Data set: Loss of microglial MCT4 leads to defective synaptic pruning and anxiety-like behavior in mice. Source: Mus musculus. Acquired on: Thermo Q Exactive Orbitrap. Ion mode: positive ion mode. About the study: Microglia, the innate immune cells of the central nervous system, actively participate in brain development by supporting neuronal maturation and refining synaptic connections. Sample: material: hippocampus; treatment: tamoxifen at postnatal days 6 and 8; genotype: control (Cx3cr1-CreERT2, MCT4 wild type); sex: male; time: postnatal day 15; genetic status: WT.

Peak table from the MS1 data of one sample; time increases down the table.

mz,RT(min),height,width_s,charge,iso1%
141.965,4.49,3.6e4,2,-,-
100.513,4.49,2.9e4,2,-,-
78.500,4.49,2.8e4,4,-,-
269.921,4.49,2.6e4,5,-,-
269.211,4.50,2.8e4,2,-,-
98.509,4.50,1.2e5,2,-,-
323.888,4.50,4.3e4,25,-,-
106.029,4.50,4.1e4,3,-,-
98.961,4.50,4.1e4,16,-,-
141.964,4.50,3.9e4,4,-,-
151.076,4.50,3.8e4,23,-,-
180.472,4.50,3.4e4,4,-,-
130.978,4.50,3.1e4,11,-,-
263.899,4.50,3.0e4,1,-,-
274.901,4.50,2.9e4,2,-,-
140.982,4.50,2.8e4,2,-,-
155.000,4.51,3.6e4,8,-,-
296.971,4.51,3.2e4,2,-,-
70.065,4.51,3.1e4,3,-,-
90.523,4.52,1.1e5,14,-,-
111.024,4.52,4.7e4,21,-,-
141.953,4.52,4.5e4,15,-,-
97.040,4.52,4.0e4,5,-,-
131.969,4.52,3.9e4,5,-,-
133.927,4.52,3.4e4,6,-,-
156.995,4.52,3.1e4,2,-,-
184.990,4.52,2.9e4,3,-,-
69.070,4.52,2.6e4,7,-,-
110.016,4.52,9.3e4,13,-,-
326.874,4.53,3.1e4,9,-,-
211.169,4.53,2.9e4,3,-,-
112.956,4.53,2.8e4,3,-,-
350.058,4.53,2.7e4,7,-,-
90.009,4.54,1.5e5,4,-,-
182.977,4.54,8.3e4,6,-,-
225.996,4.54,3.7e4,9,-,-
197.154,4.54,3.6e4,8,-,-
89.008,4.54,3.3e4,2,-,-
87.092,4.54,3.1e4,2,-,-
98.516,4.54,3.9e4,2,-,-
136.076,4.54,3.6e4,13,-,-
83.086,4.54,3.6e4,7,-,-
99.516,4.54,2.4e4,4,-,-
141.965,4.55,4.1e4,5,-,-
142.991,4.55,3.1e4,9,-,-
131.979,4.56,3.8e4,5,-,-
165.091,4.56,2.4e4,3,-,-
130.982,4.56,2.5e4,3,-,-
90.020,4.57,3.6e4,16,-,-
160.966,4.58,3.5e4,8,-,-
159.976,4.58,2.9e4,3,-,-
72.045,4.58,4.3e4,31,-,-
129.066,4.58,3.6e4,7,-,-
73.532,4.58,3.4e4,2,-,-
187.134,4.58,3.2e4,5,-,-
67.510,4.58,2.9e4,2,-,-
100.513,4.58,2.4e4,2,-,-
86.007,4.59,3.1e4,3,-,-
87.092,4.60,4.3e4,3,-,-
72.009,4.60,3.6e4,11,-,-
111.081,4.60,3.6e4,8,-,-
173.031,4.60,2.9e4,4,-,-
98.509,4.61,9.6e4,12,-,-
173.079,4.61,4.3e4,6,-,-
127.112,4.61,3.8e4,28,-,-
100.030,4.61,3.7e4,7,-,-
131.969,4.61,3.7e4,2,-,-
382.837,4.61,3.1e4,2,-,-
275.960,4.61,2.6e4,2,-,-
189.980,4.61,3.9e4,11,-,-
98.072,4.61,2.5e4,6,-,-
211.169,4.62,3.5e4,6,-,-
98.060,4.62,3.4e4,20,-,-
303.884,4.62,3.4e4,5,-,-
142.027,4.62,2.7e4,3,-,-
264.873,4.62,2.6e4,3,-,-
141.953,4.62,4.7e4,7,-,-
190.988,4.62,4.6e4,35,-,-
133.975,4.63,9.9e4,26,-,-
228.232,4.63,2.4e4,2,-,-
104.107,4.64,5.2e4,10,-,-
163.940,4.64,4.6e4,25,-,-
110.009,4.64,3.4e4,11,-,-
118.984,4.64,3.2e4,2,-,-
213.923,4.64,2.9e4,5,-,-
94.521,4.65,2.9e4,7,-,-
97.008,4.65,2.8e4,7,-,-
111.081,4.65,3.7e4,17,-,-
97.040,4.65,3.7e4,10,-,-
131.969,4.65,3.4e4,9,-,-
226.016,4.65,3.2e4,3,-,-
112.021,4.65,2.9e4,2,-,-
90.008,4.66,1.4e5,4,-,-
182.977,4.66,8.6e4,7,-,-
391.284,4.66,4.6e4,39,-,-
288.891,4.66,4.1e4,2,-,-
133.927,4.66,4.0e4,9,-,-
74.975,4.66,4.0e4,21,-,-
87.055,4.66,3.7e4,9,-,-
185.154,4.66,3.7e4,12,-,-
